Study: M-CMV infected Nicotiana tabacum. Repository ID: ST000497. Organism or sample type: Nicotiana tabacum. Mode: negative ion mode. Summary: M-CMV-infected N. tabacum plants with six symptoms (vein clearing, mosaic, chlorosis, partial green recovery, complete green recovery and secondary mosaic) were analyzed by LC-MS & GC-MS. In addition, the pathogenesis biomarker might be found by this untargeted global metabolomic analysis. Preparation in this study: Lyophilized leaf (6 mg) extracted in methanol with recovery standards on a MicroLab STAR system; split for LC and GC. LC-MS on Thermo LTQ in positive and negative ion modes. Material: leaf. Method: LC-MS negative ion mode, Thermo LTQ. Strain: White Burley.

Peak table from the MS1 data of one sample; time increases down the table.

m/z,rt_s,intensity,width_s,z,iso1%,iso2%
845.4,372,9.7e3,18,-,-,-
355.1,372,7.7e3,5,-,-,-
371.2,373,4.2e4,3,-,-,-
370.7,373,3.0e4,3,-,-,-
390.8,373,2.8e4,2,-,-,-
887.2,373,2.8e4,8,1,61,-
743.6,373,2.7e4,3,1,47,18
721.0,373,9.7e3,3,-,-,-
846.5,373,8.8e3,8,-,-,-
166.1,373,8.8e3,43,-,-,-
372.9,373,2.5e6,2,1,18,3
329.1,373,1.5e6,2,1,23,-
255.4,373,8.2e5,2,1,17,2
372.3,373,7.6e5,3,-,-,-
659.1,373,4.2e5,2,1,36,12
135.0,373,2.4e5,2,1,5,4
91.0,373,1.9e5,2,-,-,-
404.5,373,6.2e4,2,1,30,-
347.4,373,3.8e4,4,1,24,9
658.4,373,3.7e4,2,-,-,-
741.5,373,3.7e4,2,1,51,-
721.7,373,2.8e4,3,1,36,14
390.1,373,2.0e4,3,-,-,-
391.9,373,1.6e4,2,1,43,15
167.1,373,1.6e4,2,-,-,-
365.3,373,1.6e4,2,-,-,-
398.9,373,1.3e4,2,-,-,-
675.0,373,1.2e4,2,1,45,-
719.7,373,1.0e4,4,-,-,-
599.4,373,9.9e3,2,1,48,-
805.0,373,9.4e3,2,-,-,-
367.5,373,8.4e3,3,-,-,-
774.8,373,8.4e3,3,-,-,-
873.4,374,2.5e4,5,-,-,-
809.6,374,7.8e3,4,-,-,-
913.5,374,1.3e4,4,1,53,24
817.7,374,8.7e3,3,1,54,-
144.9,376,4.7e4,13,-,-,-
228.9,376,9.1e3,9,-,-,-
92.3,391,9.5e3,7,-,-,-
